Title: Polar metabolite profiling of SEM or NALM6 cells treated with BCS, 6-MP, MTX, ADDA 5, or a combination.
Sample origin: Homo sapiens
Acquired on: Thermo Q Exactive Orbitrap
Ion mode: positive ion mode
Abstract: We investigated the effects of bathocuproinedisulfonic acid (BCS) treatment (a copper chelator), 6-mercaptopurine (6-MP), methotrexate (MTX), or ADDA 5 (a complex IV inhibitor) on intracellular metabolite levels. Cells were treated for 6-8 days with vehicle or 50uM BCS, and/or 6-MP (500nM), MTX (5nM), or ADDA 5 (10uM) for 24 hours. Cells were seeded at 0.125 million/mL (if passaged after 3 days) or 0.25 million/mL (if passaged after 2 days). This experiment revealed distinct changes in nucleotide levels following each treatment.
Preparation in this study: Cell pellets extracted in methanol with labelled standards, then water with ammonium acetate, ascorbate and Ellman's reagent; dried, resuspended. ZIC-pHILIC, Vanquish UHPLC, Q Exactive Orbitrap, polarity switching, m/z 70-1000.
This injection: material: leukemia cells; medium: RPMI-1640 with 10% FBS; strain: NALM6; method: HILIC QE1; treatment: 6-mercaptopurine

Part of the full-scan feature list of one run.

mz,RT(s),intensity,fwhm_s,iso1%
391.052,452,6.4e5,6,-
499.055,452,6.4e5,10,-
393.049,452,5.8e5,10,-
497.059,452,5.6e5,10,-
285.046,452,5.2e5,14,-
707.074,452,4.7e5,8,-
251.123,452,4.4e5,11,-
283.049,452,4.2e5,11,-
442.058,452,4.2e5,11,-
450.046,452,3.6e5,10,-
78.067,452,3.4e5,21,-
287.043,452,3.2e5,11,-
721.053,452,2.7e5,10,-
98.984,452,2.6e5,13,-
214.090,452,2.4e5,101,-
240.107,452,2.1e5,19,-
402.114,452,1.9e5,23,-
124.072,452,1.8e5,16,-
205.081,452,1.8e5,64,-
301.052,452,1.7e5,8,-
548.228,452,1.7e5,21,-
297.056,452,1.4e5,11,-
274.055,452,1.3e5,13,-
734.566,452,1.2e5,13,-
91.723,452,1.2e5,42,-
123.079,453,5.1e5,22,-
199.060,455,4.4e5,11,-
203.056,455,3.6e5,19,-
390.059,455,3.4e5,23,-
132.087,455,3.3e5,10,-
135.095,455,3.1e5,14,-
258.218,455,3.0e5,16,-
309.128,455,2.5e5,19,-
365.118,455,2.0e5,29,-
428.093,455,1.5e5,27,-
393.102,455,1.5e5,19,-
581.992,455,1.4e5,19,-
354.227,455,1.3e5,18,-
112.075,455,1.2e5,35,-
254.121,455,1.2e5,37,-
134.081,457,6.5e5,13,-
334.124,457,6.3e5,16,-
143.045,457,5.9e5,16,-
314.107,457,5.6e5,11,-
258.091,457,5.5e5,18,-
121.039,457,4.0e5,14,-
159.076,457,4.0e5,18,-
149.034,457,3.9e5,14,-
134.069,457,3.7e5,14,-
293.086,457,3.5e5,24,-
227.066,457,3.3e5,22,-
115.050,457,3.2e5,14,-
275.076,457,3.1e5,22,-
253.118,457,3.1e5,24,-
355.068,457,3.1e5,14,-
204.063,457,3.0e5,11,-
322.112,457,2.9e5,16,-
111.019,457,2.8e5,18,-
132.035,457,2.7e5,14,-
432.143,457,2.6e5,16,-
307.113,457,2.4e5,10,-
244.093,457,2.3e5,14,-
405.208,457,2.3e5,13,-
261.060,457,2.3e5,14,-
197.044,457,2.2e5,23,-
132.116,457,2.1e5,13,-
335.037,457,2.1e5,16,-
345.092,457,1.9e5,13,-
181.049,457,1.9e5,11,-
177.087,457,1.8e5,13,-
272.075,457,1.7e5,14,-
290.098,457,1.6e5,13,-
350.107,457,1.6e5,22,-
209.076,457,1.5e5,60,-
86.096,457,1.4e5,19,-
746.603,457,1.3e5,23,-
72.081,457,1.3e5,31,-
378.169,457,1.3e5,27,-
151.050,457,1.3e5,13,-
134.083,457,1.2e5,11,-
141.029,457,1.2e5,18,-
269.076,457,1.1e5,13,-
147.055,457,1.0e5,26,-
100.039,457,9.7e4,13,-
129.066,458,3.2e5,16,-
358.114,458,2.5e5,8,-
124.094,458,2.3e5,37,-
372.093,458,2.1e5,11,-
352.123,458,1.7e5,88,-
396.113,458,1.6e5,32,-
201.050,458,1.4e5,16,-
221.076,458,1.4e5,11,-
384.093,458,1.2e5,13,-
430.108,460,8.2e5,19,17
141.999,460,4.1e5,19,-
205.191,460,2.5e5,77,-
159.157,460,1.6e5,11,-
344.211,460,1.5e5,14,-
395.015,460,1.4e5,14,-
353.118,460,1.3e5,21,-
